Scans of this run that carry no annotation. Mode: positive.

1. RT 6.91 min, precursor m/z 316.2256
s (> 30 %): 316.2235. w (≤ 10 %): 255.2322.

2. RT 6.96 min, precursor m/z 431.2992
s (> 30 %): 431.2990, 73.0273. m (10–30 %): 331.2138, 236.1033, 106.0276. w (≤ 10 %): 305.1604, 86.1057.

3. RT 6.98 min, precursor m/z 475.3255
s (> 30 %): 475.3230, 352.1387, 186.2218. m (10–30 %): 351.1284, 206.1383, 191.0702. w (≤ 10 %): 396.0101.

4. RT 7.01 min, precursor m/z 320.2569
s (> 30 %): 320.2553, 107.0480. m (10–30 %): 302.2451, 302.1732, 260.1711, 214.2498, 97.0616. w (≤ 10 %): 96.8540.

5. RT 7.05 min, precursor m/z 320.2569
s (> 30 %): 320.2549, 303.1171, 214.2508, 83.9643. m (10–30 %): 192.9391. w (≤ 10 %): 109.9238.

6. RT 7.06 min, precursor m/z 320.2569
s (> 30 %): 107.0483, 79.0540, 77.0385. w (≤ 10 %): 260.8901.

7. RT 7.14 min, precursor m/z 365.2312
s (> 30 %): 145.0501. m (10–30 %): 345.0050, 150.1259. w (≤ 10 %): 255.4268.

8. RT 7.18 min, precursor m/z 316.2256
s (> 30 %): 316.2240. m (10–30 %): 121.0632, 83.0479. w (≤ 10 %): 219.1193, 125.9636, 93.0690.

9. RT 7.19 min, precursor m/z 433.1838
s (> 30 %): 351.1302. m (10–30 %): 392.1550, 236.9992, 233.1744, 147.0465, 99.0780. w (≤ 10 %): 392.3458, 392.2710, 351.2258, 351.1999, 255.2269.

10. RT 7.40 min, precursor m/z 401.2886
s (> 30 %): 401.2874. w (≤ 10 %): 383.1826, 283.2602, 173.0761, 153.1262.

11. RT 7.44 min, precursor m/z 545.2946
s (> 30 %): 545.2906, 455.2984, 371.2767. m (10–30 %): 483.2890, 439.2714, 332.2209, 157.1023. w (≤ 10 %): 527.2808, 499.2894, 465.2489, 456.3018, 456.0910, 442.1068, 441.2789, 414.2979, 371.9778, 371.4251, 369.2326, 356.1276, 277.0963, 209.0112, 193.0450, 186.2202, 136.1178, 113.0584, 67.0134, 55.0628.

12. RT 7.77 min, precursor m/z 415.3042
s (> 30 %): 415.3031. m (10–30 %): 161.1068, 98.0591. w (≤ 10 %): 397.3228, 331.8939, 266.7953, 94.0719.

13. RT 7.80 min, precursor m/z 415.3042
s (> 30 %): 415.3041. m (10–30 %): 413.0330, 107.0868, 70.9569. w (≤ 10 %): 362.8300, 298.2809, 59.0490.

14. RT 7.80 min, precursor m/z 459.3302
s (> 30 %): 459.3295. m (10–30 %): 253.1829, 186.2217. w (≤ 10 %): 457.6843, 415.2855, 386.6920, 141.0630, 133.0306, 41.0361.

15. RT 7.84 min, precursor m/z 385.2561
s (> 30 %): 338.3277, 327.2484, 206.1030, 197.0435, 129.0666. m (10–30 %): 69.0686, 43.0528. w (≤ 10 %): 347.1494.

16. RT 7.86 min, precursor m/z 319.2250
s (> 30 %): 319.2271. m (10–30 %): 319.1276.

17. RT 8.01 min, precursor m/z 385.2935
s (> 30 %): 385.2903, 199.1131, 102.0915, 58.0727. m (10–30 %): 177.0690, 102.1037, 58.0813.

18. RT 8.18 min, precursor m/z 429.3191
s (> 30 %): 429.3193. w (≤ 10 %): 427.8079, 427.2220, 393.2785, 389.2997, 388.1881, 311.2952, 309.1648, 301.1353, 191.0644, 151.0714, 141.1802, 129.0556, 57.0696.

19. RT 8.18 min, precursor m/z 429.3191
s (> 30 %): 429.3195. m (10–30 %): 312.2967. w (≤ 10 %): 427.0862, 426.8863, 411.4030, 367.2831, 311.6673, 311.2955, 301.1408, 269.2456, 85.1018, 74.8938, 57.0691.

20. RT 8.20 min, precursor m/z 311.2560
s (> 30 %): 311.2558. m (10–30 %): 161.0965. w (≤ 10 %): 275.2343, 229.0464, 197.1920, 153.1307, 135.0434, 121.1011, 115.0739, 97.0998, 95.0862, 83.0839.

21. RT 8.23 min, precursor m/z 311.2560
s (> 30 %): 105.0689, 56.0477, 55.0533. m (10–30 %): 111.0102.

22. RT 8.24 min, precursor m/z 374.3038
s (> 30 %): 369.8085, 280.2842. m (10–30 %): 314.1307, 203.8177.

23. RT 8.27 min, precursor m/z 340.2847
s (> 30 %): 340.2844, 298.2753. m (10–30 %): 301.1478, 299.2375. w (≤ 10 %): 338.4109, 323.2591, 299.2724, 296.1838, 294.1815, 291.1223, 280.2720, 184.1710, 143.1068, 69.0687, 60.0466.

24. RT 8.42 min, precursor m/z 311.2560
s (> 30 %): 311.2563. m (10–30 %): 161.0964, 123.1176, 111.0427, 43.0169. w (≤ 10 %): 267.2132, 230.1563.

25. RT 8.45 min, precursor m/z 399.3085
s (> 30 %): 95.0835, 71.0487, 41.0379. m (10–30 %): 119.0862, 111.0498.

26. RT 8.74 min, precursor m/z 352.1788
s (> 30 %): 335.2939, 317.2866, 311.1509, 199.0260, 97.0994. m (10–30 %): 299.2726, 265.2180, 227.0584, 193.1935, 187.1491, 155.0352, 153.0220, 112.9886, 109.0992. w (≤ 10 %): 335.3910, 311.2705, 265.2621, 241.0776, 239.0545, 231.2166, 190.9969, 149.1490, 123.1214, 57.0689.

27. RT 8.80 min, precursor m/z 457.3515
s (> 30 %): 457.3484. m (10–30 %): 122.0935, 111.0792. w (≤ 10 %): 322.1130, 251.0589, 158.9803, 122.1320, 118.0853.

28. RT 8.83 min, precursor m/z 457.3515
s (> 30 %): 457.3520, 95.0840. m (10–30 %): 374.0871, 59.0486. w (≤ 10 %): 440.3498.

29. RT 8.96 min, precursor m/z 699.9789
s (> 30 %): 699.9763. w (≤ 10 %): 698.0459, 697.4805, 697.1604, 696.8867, 695.9838, 695.3270, 670.4559, 670.4200, 666.4349, 620.0983, 602.5225, 519.2250, 215.1269, 213.2208, 115.0737, 59.0491, 57.0324.

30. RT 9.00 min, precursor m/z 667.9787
s (> 30 %): 667.9758. m (10–30 %): 659.4676, 252.1661, 156.0956, 89.0586. w (≤ 10 %): 664.7668, 663.1105, 659.9706, 656.9046, 620.4560, 620.3998, 591.3759, 588.4589, 588.4296, 588.3959, 584.2538, 580.2567, 436.8176, 416.3162, 252.2099, 175.1326, 131.0687, 127.0718, 59.0491.

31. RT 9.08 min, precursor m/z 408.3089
s (> 30 %): 406.2899, 250.1774, 221.1753, 81.0173. m (10–30 %): 362.3029, 186.2200, 94.0258. w (≤ 10 %): 408.3102, 350.1769, 298.3044, 294.8626, 280.2198, 279.0354, 267.2185, 266.1744, 258.1168, 250.2378, 249.2056, 249.1682, 248.1606, 222.1819, 192.1338, 191.0999, 187.2251, 187.1496, 178.1192, 164.1027, 111.1153.

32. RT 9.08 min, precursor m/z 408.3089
s (> 30 %): 186.2206, 81.0177. m (10–30 %): 296.3324, 266.1700, 250.1773, 206.1502, 187.2247, 178.1193, 94.0251. w (≤ 10 %): 406.3970, 362.3020, 351.0516, 344.4062, 337.0753, 336.8922, 335.0436, 307.2957, 298.3460, 290.2828, 279.2090, 248.1602, 221.1747, 179.1250, 164.1038, 161.0965, 150.8889, 150.0876, 137.0821, 136.0730, 122.0575, 95.0328, 81.0652, 71.0851, 69.0686, 43.0547.

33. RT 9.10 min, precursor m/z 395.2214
s (> 30 %): 313.1652, 170.9924. m (10–30 %): 349.1115, 271.1206, 259.0564, 187.0267, 173.0091, 167.0374, 156.9779, 98.9602. w (≤ 10 %): 314.2777, 313.7262, 312.6980, 303.1713, 269.0977, 257.1023, 256.0949, 243.0896, 241.0731, 213.0428, 199.0255, 185.0130, 181.0530, 171.9956, 171.1490, 158.9956, 141.0200, 127.0017.

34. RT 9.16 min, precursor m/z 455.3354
s (> 30 %): 455.3351, 155.0824, 93.0689, 82.0723, 69.0053. m (10–30 %): 167.0056. w (≤ 10 %): 376.9332, 175.1966, 155.1082.

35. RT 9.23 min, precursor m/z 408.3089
s (> 30 %): 362.3025, 321.2085, 266.1709, 221.1747, 187.2248, 94.0260, 81.0178. m (10–30 %): 292.2265, 250.1816, 249.1710, 248.1593, 186.2212. w (≤ 10 %): 387.2760, 368.2277, 363.2535, 222.1833, 221.9875, 221.2158, 220.1967, 220.1684, 207.1584, 178.1199, 156.1733, 150.0921, 59.0571.

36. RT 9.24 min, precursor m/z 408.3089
s (> 30 %): 187.2263, 186.2213. m (10–30 %): 156.9778, 130.1593, 94.0248. w (≤ 10 %): 257.9669, 254.7244, 226.1677, 204.1051, 187.0708, 187.0322, 60.0894.

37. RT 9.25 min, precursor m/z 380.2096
s (> 30 %): 339.1540, 337.1654, 213.0394, 185.0104, 170.9916, 59.0471. m (10–30 %): 339.1866, 310.1432, 261.1133, 257.7787, 255.0880, 199.0270, 181.0509, 158.9969, 156.9795, 83.0861. w (≤ 10 %): 341.2653, 339.3584, 337.2670, 253.0727, 237.1187, 213.0882, 195.0653, 60.0429.

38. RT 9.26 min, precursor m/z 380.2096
s (> 30 %): 179.0345, 156.9799, 139.0039. m (10–30 %): 288.1967, 193.0504, 170.9954, 153.0193, 128.9837, 122.9718, 121.9544, 112.9884, 100.1124, 98.9744, 92.9489. w (≤ 10 %): 211.0279, 157.1262, 157.0426, 157.0038, 150.8976, 113.0400, 57.0729.

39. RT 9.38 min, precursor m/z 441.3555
s (> 30 %): 441.3552, 91.0528, 60.0443. w (≤ 10 %): 95.0835.

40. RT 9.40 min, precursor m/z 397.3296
s (> 30 %): 187.0041, 172.9895. m (10–30 %): 221.2416. w (≤ 10 %): 173.0577.

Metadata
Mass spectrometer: 6545 Q-TOF LC/MS
Sample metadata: run type: blank
Data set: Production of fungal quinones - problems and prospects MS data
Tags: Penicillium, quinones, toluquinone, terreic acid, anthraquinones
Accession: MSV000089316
